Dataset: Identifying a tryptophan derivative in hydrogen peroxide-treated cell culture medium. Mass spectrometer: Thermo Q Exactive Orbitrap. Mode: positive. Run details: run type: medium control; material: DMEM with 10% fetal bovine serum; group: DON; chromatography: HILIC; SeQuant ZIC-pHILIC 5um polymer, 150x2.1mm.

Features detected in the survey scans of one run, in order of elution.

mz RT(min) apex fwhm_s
146.117 6.52 1.3e5 35
163.073 6.52 1.2e5 24
100.112 6.52 9.2e4 213
142.086 6.52 8.8e4 28
117.066 6.52 8.5e4 14
115.063 6.52 6.2e4 14
175.107 6.52 5.6e4 13
118.066 6.57 1.3e5 6
145.097 6.57 4.0e4 13
145.133 6.60 2.3e5 9
212.152 6.60 6.6e4 10
114.044 6.60 5.7e4 14
241.154 6.62 3.0e5 21
187.144 6.62 8.3e4 10
175.144 6.62 6.1e4 6
258.169 6.65 1.1e5 16
300.120 6.65 8.9e4 23
217.118 6.65 6.5e4 24
144.065 6.68 1.2e5 31
115.050 6.68 5.0e4 17
180.044 6.68 4.2e4 63
601.324 6.68 4.2e4 14
302.170 6.68 4.0e4 22
126.077 6.68 3.7e4 9
91.055 6.70 2.3e5 7
208.063 6.70 4.7e4 24
221.641 6.70 3.7e4 27
129.077 6.72 2.6e5 15
212.038 6.72 2.0e5 8
317.132 6.72 9.0e4 23
245.076 6.72 7.4e4 20
277.146 6.72 6.9e4 24
216.136 6.72 6.0e4 16
454.118 6.72 5.9e4 12
259.068 6.72 5.8e4 16
400.243 6.72 5.5e4 37
300.167 6.72 4.8e4 22
478.144 6.72 4.4e4 13
91.042 6.72 4.2e4 15
213.092 6.72 4.2e4 17
269.123 6.72 3.6e4 11
165.969 6.74 4.1e5 8
332.131 6.74 3.6e5 19
190.049 6.74 2.8e5 24
204.122 6.74 2.6e5 27
295.151 6.74 2.5e5 24
167.049 6.74 1.9e5 10
120.009 6.74 1.9e5 8
244.063 6.74 1.6e5 23
175.985 6.74 1.6e5 17
120.152 6.74 1.3e5 18
113.035 6.74 1.1e5 21
229.154 6.74 1.1e5 17
204.005 6.74 9.0e4 8
103.035 6.74 8.8e4 15
258.133 6.74 5.5e4 20
378.176 6.74 5.2e4 22
239.113 6.74 5.1e4 13
267.058 6.74 4.8e4 16
124.085 6.77 4.4e5 18
153.999 6.77 1.8e5 22
152.107 6.77 1.8e5 17
332.109 6.77 1.5e5 22
199.116 6.77 1.3e5 20
93.070 6.77 1.3e5 17
353.146 6.77 1.0e5 15
174.112 6.77 9.8e4 23
105.070 6.77 7.9e4 20
201.051 6.77 7.8e4 24
166.680 6.77 7.1e4 14
120.033 6.77 6.9e4 16
161.107 6.77 6.4e4 14
176.028 6.77 6.3e4 20
215.094 6.77 5.8e4 33
527.223 6.77 5.7e4 26
466.227 6.77 5.5e4 22
165.494 6.77 5.4e4 19
398.127 6.77 5.4e4 20
279.254 6.77 5.1e4 16
120.176 6.77 4.5e4 16
100.531 6.77 4.3e4 17
544.216 6.77 4.2e4 16
366.130 6.77 4.2e4 17
148.990 6.77 4.1e4 21
84.045 6.77 4.0e4 38
324.156 6.77 4.0e4 11
167.206 6.77 3.9e4 18
108.053 6.77 3.9e4 20
397.110 6.77 3.8e4 14
91.055 6.79 3.8e5 6
148.075 6.79 1.1e5 13
283.160 6.79 8.1e4 24
159.112 6.79 5.5e4 41
226.194 6.79 4.9e4 16
353.429 6.79 4.4e4 23
186.936 6.79 4.2e4 22
133.842 6.79 4.1e4 20
157.079 6.79 3.7e4 16
95.050 6.79 3.6e4 20
188.068 6.81 4.4e5 20
